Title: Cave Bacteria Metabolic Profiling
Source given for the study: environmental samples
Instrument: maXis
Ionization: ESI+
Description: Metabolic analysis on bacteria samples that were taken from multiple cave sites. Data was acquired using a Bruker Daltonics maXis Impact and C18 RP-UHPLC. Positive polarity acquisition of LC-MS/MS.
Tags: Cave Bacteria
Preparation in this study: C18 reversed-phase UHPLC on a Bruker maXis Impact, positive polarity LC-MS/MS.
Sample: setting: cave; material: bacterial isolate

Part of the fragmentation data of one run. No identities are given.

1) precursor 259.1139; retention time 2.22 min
strong (>30%): 226.0973 227.1034 242.1278
medium (5-30%): 107.0497 110.9762 123.0907 144.0808 146.0598 154.0720 169.0804 201.1033 212.0798 241.1142 243.1294

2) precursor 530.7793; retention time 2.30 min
strong (>30%): 141.1019 143.0813 156.0765 169.0964 227.1130 240.1335 311.1704 382.2062 466.2390
medium (5-30%): 203.1022 214.1176 283.1747 298.1476 424.2221

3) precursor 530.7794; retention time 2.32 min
strong (>30%): 141.1019 143.0815 156.0766 169.0968 227.1136 240.1335 311.1707 382.2063 466.2386
medium (5-30%): 110.0710 115.0863 214.1179 283.1758 424.2223

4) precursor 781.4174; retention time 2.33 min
strong (>30%): 240.1334 311.1702 382.2070 453.2424 524.2794 595.3171 596.3184
medium (5-30%): 169.0960 187.1074 354.2116 356.1918 454.2471 525.2845 781.4141

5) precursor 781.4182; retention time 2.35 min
strong (>30%): 169.0965 187.1071 240.1327 311.1701 382.2064 453.2423 524.2796 595.3168 596.3181
medium (5-30%): 186.1234 354.2108 454.2464 525.2818 781.4124

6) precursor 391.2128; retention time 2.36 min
strong (>30%): 115.0852 141.1024 143.0809 169.0976 187.1071 240.1332 245.1118 311.1703
medium (5-30%): 110.0722 120.0793 148.0596 212.1353 214.1180 382.2052

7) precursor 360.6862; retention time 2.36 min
strong (>30%): 110.0711 116.0694 120.0803 129.1024 176.1183 195.9868 213.1235
medium (5-30%): 167.0449 170.0619 209.0526 209.0885 214.1309 235.1167 251.9798

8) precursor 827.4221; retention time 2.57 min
strong (>30%): 187.1058 285.1560 329.1441 428.2095 471.2173 499.2490 542.2526 570.2844 571.2872 641.3237 642.3262
medium (5-30%): 213.1194 356.1930 400.1820

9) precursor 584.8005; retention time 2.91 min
strong (>30%): 187.1079
medium (5-30%): 143.0803 169.0976 188.1097 200.1044 214.1171 226.1182 227.1024 271.1396 297.1544 314.1752 342.1746 344.1800 413.2102

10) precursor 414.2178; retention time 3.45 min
strong (>30%): 120.0812 195.1122 213.0482 214.0544 217.1337 245.1192 342.1807
medium (5-30%): 98.0606 126.0550 167.1176 209.0930 255.0581 273.0691 283.0520

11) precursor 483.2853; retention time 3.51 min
strong (>30%): 183.1478 211.1425 215.1382
medium (5-30%): 116.0703 126.0543 129.1032 195.1136 216.1424 230.1153 294.1809 308.1971 312.1897 391.2316 409.2419

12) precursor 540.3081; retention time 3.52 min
strong (>30%): 200.1392 215.1386
medium (5-30%): 141.1018 155.1173 183.1128 183.1489 195.1125 211.1436 216.1418 228.1336 308.1954 391.2322 409.2430 537.3016

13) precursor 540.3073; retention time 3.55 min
strong (>30%): 200.1393 215.1391
medium (5-30%): 141.1019 155.1172 183.1121 183.1488 195.1131 211.1435 216.1412 293.1604 308.1954 391.2315 409.2418 537.3018

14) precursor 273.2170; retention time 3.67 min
strong (>30%): 84.0810 154.0642 181.0752
medium (5-30%): 91.0519 105.0723 110.0679 130.0655 130.0850 144.0813 168.0796 182.0803 204.0908 210.1362 211.0639

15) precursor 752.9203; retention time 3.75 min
strong (>30%): 215.1385 340.1595
medium (5-30%): 216.1409 226.1181 229.1539 230.1124 316.1858 425.2505 453.2442 522.2612 635.3492 638.3466 653.3582 654.3632

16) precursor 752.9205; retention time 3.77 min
strong (>30%): 215.1384 340.1601
medium (5-30%): 216.1418 226.1186 229.1539 230.1129 316.1859 425.2492 453.2433 537.2996 620.3347 638.3474 653.3586 654.3613

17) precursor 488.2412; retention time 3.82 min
strong (>30%): 116.0704 134.0711 213.1218 226.1162 229.1564 247.1542 275.1493 326.2046
medium (5-30%): 130.0502 206.0930 321.0865 340.1581 346.1862 453.2457

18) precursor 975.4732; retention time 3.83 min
strong (>30%): 326.2059 650.2744 975.4708
medium (5-30%): 134.0715 211.1432 275.1475 509.1983 560.3061 600.3453 622.2804 623.2850 651.2793 653.3594 860.4095

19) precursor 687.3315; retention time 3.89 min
strong (>30%): 217.0818 229.1544
medium (5-30%): 167.0813 183.1478 185.0923 189.0864 212.1027 230.1569 288.1188 309.1446 440.2487 534.2178 535.2186 647.2983

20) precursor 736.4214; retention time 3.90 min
strong (>30%): 201.1387 213.1229 229.1338 257.1284 621.3378
medium (5-30%): 183.1480 211.1438 258.1316 326.2059 349.2222 377.2166 411.2012 593.3439 622.3380

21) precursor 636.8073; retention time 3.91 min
strong (>30%): 217.1326 229.1541 245.1270 247.1442
medium (5-30%): 148.0751 167.0807 183.1487 201.1356 211.1439 212.1048 244.1291 248.1474 257.1252 275.1397

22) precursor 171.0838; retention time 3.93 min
strong (>30%): 140.0492 167.0606
medium (5-30%): 84.0810 96.0872 104.0472 106.9936 113.0382 130.0609 141.0539 155.0389 160.0511 166.0536 168.0606 169.0713

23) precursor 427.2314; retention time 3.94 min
strong (>30%): 130.0649 169.0753 225.1373 298.1735 314.1480
medium (5-30%): 131.0685 155.0611 170.0786 181.0965 226.1424 263.0789 282.1604 299.1785 310.1518

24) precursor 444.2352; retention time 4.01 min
strong (>30%): 116.0703 120.0790 155.0808 217.1341 233.1270 261.1200
medium (5-30%): 110.0711 136.0774 183.1511 245.1272 252.1316 337.2214 387.2030 399.2028

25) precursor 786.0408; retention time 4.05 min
strong (>30%): 187.1075 258.1065
medium (5-30%): 143.0824 187.0712 213.1219 229.1543 258.1429 329.1463 341.1449 355.1610 412.1811 430.1916 501.2271 687.2969

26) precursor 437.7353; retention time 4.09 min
strong (>30%): 116.0703 134.0711 247.1545 266.1652 408.1846
medium (5-30%): 120.0792 144.0436 206.1307 233.1373 234.1240 248.1559 261.1353 275.1487 291.1321

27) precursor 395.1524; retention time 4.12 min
strong (>30%): 183.0897 395.1532
medium (5-30%): 165.0644 168.0508 181.0733 182.0837 184.0916 185.0735 213.0493 214.0551 239.0677 252.1518 254.0724 305.1038

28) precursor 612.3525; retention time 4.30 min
strong (>30%): 171.1505 197.1276 199.1434 211.1426 213.1219 227.1033 229.1220 245.1248 342.1787 344.1801 382.1720 583.3171
medium (5-30%): 195.1133 455.2661

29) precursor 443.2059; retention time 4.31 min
strong (>30%): 300.1475 443.2081
medium (5-30%): 110.0732 116.0716 120.0804 182.0828 197.0924 301.1519 312.1874 328.1614
weak (<5%): 129.1007 222.1022 346.1530 399.2097

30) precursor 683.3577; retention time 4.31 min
strong (>30%): 120.0802 184.1038 195.1152 215.1374 229.1539 237.1579 244.1291 245.1095 363.1734 384.2104 409.2415 410.2509
medium (5-30%): 173.1244 213.1213

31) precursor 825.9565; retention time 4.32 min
strong (>30%): 199.1069 227.1030 230.1144 296.1953 344.1796 583.3217 725.4139
medium (5-30%): 229.1178 331.1584 342.1816 345.1830 626.3453 707.4077 726.4164

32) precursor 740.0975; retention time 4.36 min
strong (>30%): 187.0705 187.1075 258.1080
medium (5-30%): 143.0815 159.0762 214.1185 226.1181 288.1176 329.1437 359.1541 412.1819 430.1889 483.2161 602.2770

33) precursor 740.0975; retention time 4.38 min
strong (>30%): 169.1344 187.0699 187.1071 229.1553 244.1241 258.1069
medium (5-30%): 226.1156 288.1171 400.1803 430.1871 483.2112 572.2661 736.8578 737.8531

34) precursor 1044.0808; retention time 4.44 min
strong (>30%): 245.1125
medium (5-30%): 246.1165 342.1811 455.2639 583.3207 584.3215 638.3474 827.4257 828.4247 1032.6056 1033.6014
weak (<5%): 148.0615 355.1595 537.3026

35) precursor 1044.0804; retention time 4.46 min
strong (>30%): 245.1129
medium (5-30%): 200.1389 246.1158 342.1805 455.2666 472.2888 555.3192 583.3209 584.3218 827.4289 828.4304 829.4321 865.4699 1032.5957

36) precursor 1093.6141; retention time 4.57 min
strong (>30%): 344.1811 926.4931
medium (5-30%): 199.1082 227.1010 228.1076 229.1153 308.1933 342.1795 345.1814 455.2606 583.3203 638.3452 927.4937 1032.5950

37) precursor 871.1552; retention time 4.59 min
strong (>30%): 227.1022 344.1798 583.3224 653.3563
medium (5-30%): 199.1062 229.1171 340.1610 342.1818 345.1825 453.2423 455.2598 472.2877 584.3236 638.3507

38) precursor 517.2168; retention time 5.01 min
strong (>30%): 374.1601 375.1614
medium (5-30%): 107.0470 111.0677 188.0728 213.0902 214.9571 217.1396 221.1482 261.0741 277.1101 307.0795 402.1585 441.1410

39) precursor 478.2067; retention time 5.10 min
strong (>30%): 105.0330 116.0715 231.1221 267.0872 268.0688 335.1496 336.1513 478.2051
medium (5-30%): 106.0363 146.0331 166.1227 212.1283 250.0611 259.1190

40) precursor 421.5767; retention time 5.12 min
strong (>30%): 84.0812 110.0725 120.0842 129.1018 183.1485 201.0851 205.1026 255.1101 290.1686 354.2019 392.1668 409.1897
medium (5-30%): 111.0698 327.2471

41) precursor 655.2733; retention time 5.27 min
strong (>30%): 116.0682 655.2725
medium (5-30%): 115.0856 120.0794 155.0957 157.1297 183.1119 313.1613 362.1877 365.1064 475.7355 556.7826 575.2106 624.3231

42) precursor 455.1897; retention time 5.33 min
strong (>30%): 195.0545 280.1426 296.1017
medium (5-30%): 102.1018 110.0714 167.0657 185.0705 212.0824 213.0677 275.1213 281.1482 313.1957 324.0958 370.9445

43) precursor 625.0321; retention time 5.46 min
strong (>30%): 622.0281 623.0306
medium (5-30%): 477.9868 540.0039
weak (<5%): 351.9586 393.9693 413.9753 415.9706 455.9869 475.9922 541.0076 558.0164

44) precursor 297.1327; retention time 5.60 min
strong (>30%): 133.0653
medium (5-30%): 45.0264 84.0836 98.0731 103.0538 105.0701 107.0849 116.0750 134.0679 151.1433 168.0393 187.0057 210.1321 243.1869

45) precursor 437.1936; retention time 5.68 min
strong (>30%): 437.1888
medium (5-30%): 95.0263 112.9927 121.1010 142.0116 147.0536 153.1365 211.1406 234.0193 249.0903 283.1294 297.2462 362.2148 395.1154

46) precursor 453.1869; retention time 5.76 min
strong (>30%): 110.0706 453.1881
medium (5-30%): 109.1094 120.0805 135.0787 136.0824 138.0694 147.0851 158.0632 258.0924 267.0625 273.0861 404.1820 444.2153

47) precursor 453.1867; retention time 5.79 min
strong (>30%): 453.1862
medium (5-30%): 84.0454 110.0703 120.0843 133.0687 165.0716 177.0547 221.1120 253.1223 266.1181 311.1462 319.1104 395.1434 409.1707

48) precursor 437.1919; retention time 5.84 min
strong (>30%): 303.1206 437.1911
medium (5-30%): 259.0938 268.2690 277.1296 304.1222 342.1847
weak (<5%): 176.9885 185.0754 205.1942 207.9425 214.1188 233.1506 260.0921

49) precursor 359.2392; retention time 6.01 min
strong (>30%): 359.2396
medium (5-30%): 133.0646 167.0602 185.0695 213.0635 314.1264
weak (<5%): 168.0627 170.1202 171.1200 186.0770 195.0544 196.0538 296.1149 357.2595

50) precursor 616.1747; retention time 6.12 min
strong (>30%): 557.1619 616.1702
medium (5-30%): 110.0750 184.0683 201.0977 337.1087 375.1643 378.7611 393.9720 409.4356 435.1935 437.1810 540.0040 546.2292

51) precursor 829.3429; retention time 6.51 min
strong (>30%): 829.3450
medium (5-30%): 195.0618 281.0958 299.1069 367.1351 381.1508 385.1461 453.1719 467.1879 471.1838 553.2287 557.2240 639.2621 725.2991

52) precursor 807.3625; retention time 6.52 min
strong (>30%): 155.0703
medium (5-30%): 113.0308 156.0827 187.0980 211.0930 238.2312 241.1041 259.1156 298.9782 345.1559 398.1758 465.9970 603.2477 658.9772

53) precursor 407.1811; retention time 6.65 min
strong (>30%): 407.1826
medium (5-30%): 120.0861 121.0464 132.0818 136.0843 142.0780 199.0031 211.0555 233.1203 273.1040 278.1374 296.1548 341.2220 385.2334

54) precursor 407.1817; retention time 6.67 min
strong (>30%): 132.0787 407.1823
medium (5-30%): 87.0457 96.0795 131.0535 142.0496 142.0685 150.0895 168.1117 174.9819 188.0730 237.0303 252.0639 391.1591

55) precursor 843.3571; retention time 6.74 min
strong (>30%): 843.3548
medium (5-30%): 133.0843 195.0611 295.1111 299.1040 372.1827 393.2571 453.1669 485.1966 488.2212 595.2583 597.9723 644.0076 650.8134

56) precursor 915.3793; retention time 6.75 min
strong (>30%): 915.3760
medium (5-30%): 106.0009 195.0716 230.1134 281.0911 293.2081 293.2696 317.3267 335.7112 348.0599 552.6779 553.2332 567.3395 579.2747

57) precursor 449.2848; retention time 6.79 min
strong (>30%): 449.2851
medium (5-30%): 98.0358 110.9798 127.0322 133.0682 150.0944 170.0580 188.0376 281.0898 305.1136 337.1602 345.8124 351.1334 388.2480

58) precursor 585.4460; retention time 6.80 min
strong (>30%): 126.0541 144.0650 322.2360
medium (5-30%): 84.0436 96.0438 97.0277 292.2284 304.2245 310.2385 311.2330 334.2430 352.2528 370.2620 558.0135

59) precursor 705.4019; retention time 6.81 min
strong (>30%): 423.2465 607.4255 608.4315
medium (5-30%): 144.0683 208.0610 267.0942 330.1584 381.2566 424.2490 425.2457 437.2557 451.2737 609.4349 622.0450

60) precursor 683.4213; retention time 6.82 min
strong (>30%): 144.0653 322.2375 370.2567
medium (5-30%): 96.0435 126.0547 145.0678 198.1852 226.2183 311.2312 323.2383 352.2492 371.2608 585.4435 586.4475

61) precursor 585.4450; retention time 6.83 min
strong (>30%): 126.0540 144.0649 304.2251 322.2360
medium (5-30%): 96.0454 98.0589 109.0285 145.0677 198.1861 310.2361 323.2398 370.2588 558.0160 585.4508

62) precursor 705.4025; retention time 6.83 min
strong (>30%): 423.2455 424.2461 607.4243 608.4310
medium (5-30%): 145.0766 267.0912 341.2125 451.2809 523.4714 526.1803 607.5232 609.4289 610.4243 624.0608

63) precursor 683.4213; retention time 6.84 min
strong (>30%): 144.0650 322.2377 370.2571
medium (5-30%): 96.0457 99.0444 126.0552 138.0524 145.0686 198.1822 311.2338 323.2396 352.2446 585.4418 586.4471

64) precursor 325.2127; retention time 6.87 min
strong (>30%): 325.2128
medium (5-30%): 95.0845 116.0709 126.9671 135.1167 159.1165 176.1486 181.0737 185.8769 187.0712 189.1185 207.1693 220.1436 263.0465

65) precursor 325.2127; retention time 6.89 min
strong (>30%): 325.2117
medium (5-30%): 89.0582 105.0758 109.1011 143.0915 144.0919 149.1316 156.0852 175.0555 187.1093 215.0856 220.0817 223.0760 323.2046

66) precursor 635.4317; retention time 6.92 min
strong (>30%): 635.4309
medium (5-30%): 365.1318
weak (<5%): 81.0530 90.9819 124.9349 132.1001 184.0777 327.1998 334.1215 334.3141 337.1013 346.1230 366.1347 535.4861

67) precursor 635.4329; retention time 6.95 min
strong (>30%): 635.4285
medium (5-30%): 174.0077 202.0911 229.1585 257.1545 261.0869 293.2014 328.1172 343.2214 365.1349 365.1867 391.2610 484.2587 515.3228

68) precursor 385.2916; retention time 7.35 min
strong (>30%): 385.2901
medium (5-30%): 107.0842 149.0952 151.9852 159.0855 162.9994 166.1204 180.0721 197.1317 296.2968 319.0464 321.2114 327.2250 339.2189

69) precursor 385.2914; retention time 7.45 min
strong (>30%): 385.2914
medium (5-30%): 324.3238 327.2291
weak (<5%): 107.0841 125.0705 145.0551 151.0750 171.1225 235.1124 246.1379 267.0561 324.1829 329.2416 343.2203

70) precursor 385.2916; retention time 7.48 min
strong (>30%): 327.2271 385.2908
medium (5-30%): 125.0994 145.0168 162.0541 163.1109 172.9500 230.8678 297.2803 303.1792 314.0456 319.0674 324.3135 325.2108

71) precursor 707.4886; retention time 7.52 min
strong (>30%): 707.4887
medium (5-30%): 523.4787 704.5411
weak (<5%): 89.0620 97.1032 135.1237 164.9235 184.0684 255.1662 327.2281 403.3010 524.4868 535.4833 622.0235

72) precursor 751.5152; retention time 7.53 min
strong (>30%): 751.5131
medium (5-30%): 93.0698 129.0677 140.0689 147.0754 205.1032 321.3155 323.1924 327.2318 333.9871 392.2840 449.3159 453.2591 454.2558

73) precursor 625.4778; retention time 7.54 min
strong (>30%): 622.0281 623.0305
medium (5-30%): 327.2281 393.9691 477.9881 540.0042 541.0070 558.0156
weak (<5%): 328.2284 331.9531 413.9765 455.9864 475.9942 478.9886

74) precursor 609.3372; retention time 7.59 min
strong (>30%): 609.3380
medium (5-30%): 301.1363 327.2294 328.2325 329.2377
weak (<5%): 230.0983 245.1192 291.2007 309.2019 313.2110 321.2408 345.2308 371.2153 605.4468

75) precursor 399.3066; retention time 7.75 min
strong (>30%): 399.3067
medium (5-30%): 117.9610 311.2939
weak (<5%): 90.9781 115.9632 157.0976 165.0869 182.8219 217.1073 239.1282 312.2968 312.3607 333.9471 352.0764

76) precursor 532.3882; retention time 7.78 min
strong (>30%): 175.1303 532.3882
medium (5-30%): 87.0449 99.0817 117.0928 121.0650 123.0425 162.9107 164.9261 184.8918 197.1289 233.1726 305.0927 321.2386

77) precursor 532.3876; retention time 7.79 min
strong (>30%): 87.0458 101.1002 115.0727 117.0939 123.0734 133.0905 149.0977 211.0585 237.1192 247.2047 302.9371 323.2068 366.2018 532.3857

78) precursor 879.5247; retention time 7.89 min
strong (>30%): 259.1901 339.2883 523.4337
medium (5-30%): 109.1052 150.1440 156.0727 169.0950 265.2498 340.2924 515.3121 524.4374 584.4249 617.1874 739.4450

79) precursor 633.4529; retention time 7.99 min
strong (>30%): 633.4519
medium (5-30%): 302.1414 305.2447 327.2333 351.2446
weak (<5%): 126.0573 135.0891 155.0119 188.0105 301.1472 352.2520 495.4375 535.4662 631.3021

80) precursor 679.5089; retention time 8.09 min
strong (>30%): 351.2495
medium (5-30%): 305.2430 352.2530 353.2628 537.4882
weak (<5%): 349.2347 349.2688 538.4902

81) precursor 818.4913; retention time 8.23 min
strong (>30%): 299.2574
medium (5-30%): 155.0078 300.2630 380.2296 422.2642 519.2654 521.4529 523.4717 524.4717
weak (<5%): 379.2221 409.3273 435.2499 523.5186 659.4633

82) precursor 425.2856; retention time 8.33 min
strong (>30%): 425.2844
medium (5-30%): 114.0667 135.0475 137.1019 161.9681 163.1491 167.0670 173.1305 191.0094 207.1036 229.0412 305.3289 309.2209 311.1464

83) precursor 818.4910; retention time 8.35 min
strong (>30%): 299.2567 523.4685
medium (5-30%): 109.1032 199.9100 207.2095 300.2580 301.2575 379.2186 380.2300 521.4515 521.5083 522.4544 524.4730 818.4883

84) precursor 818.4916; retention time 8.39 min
strong (>30%): 299.2579 523.4687
medium (5-30%): 123.1140 125.1328 151.1459 155.0104 300.2597 301.2685 379.2164 422.2615 521.4504 522.4580 524.4721 818.4919

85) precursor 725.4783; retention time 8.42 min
strong (>30%): 725.4774
medium (5-30%): 109.0991 147.1189 339.2834 427.2415 443.2189 523.3234 537.4864 563.4510 722.4696
weak (<5%): 175.1319 323.2496 349.2446 357.1972

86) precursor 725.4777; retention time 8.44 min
strong (>30%): 725.4776
medium (5-30%): 108.0863 125.0972 155.0133 227.1279 311.2972 339.2842 443.2267 444.2228 480.3128 537.4822 551.5000 668.1328 723.4390

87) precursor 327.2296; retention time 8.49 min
strong (>30%): 327.2292
medium (5-30%): 97.0641 105.0758 109.0991 120.0862 189.1296 192.1871 196.0810 232.1533 236.8928 265.1593 279.1836 290.1531 310.1339

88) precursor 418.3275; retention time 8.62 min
strong (>30%): 418.3264
medium (5-30%): 108.0790 114.0899 116.0451 118.9539 122.0654 135.1097 154.0821 178.1698 277.1974 305.1689 363.3238 375.2666 416.3258

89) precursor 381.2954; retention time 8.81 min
strong (>30%): 86.0988 95.0870 114.0923 131.0831 135.1168 183.0827 212.2354 213.0383 214.2485 253.0876 282.8990 338.3405 361.0998 381.2933

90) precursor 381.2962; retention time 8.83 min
strong (>30%): 95.0904 100.0769 108.0882 121.1002 163.1510 169.1029 174.9136 183.1166 211.1479 214.2503 322.8566 325.1894 338.3382 379.2586

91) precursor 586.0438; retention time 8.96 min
strong (>30%): 475.9897 558.0139 586.0456
medium (5-30%): 106.9938 125.9925 301.1444 351.2600 351.9831 386.2837 393.9661 413.9779 455.9834 559.0114 583.5411
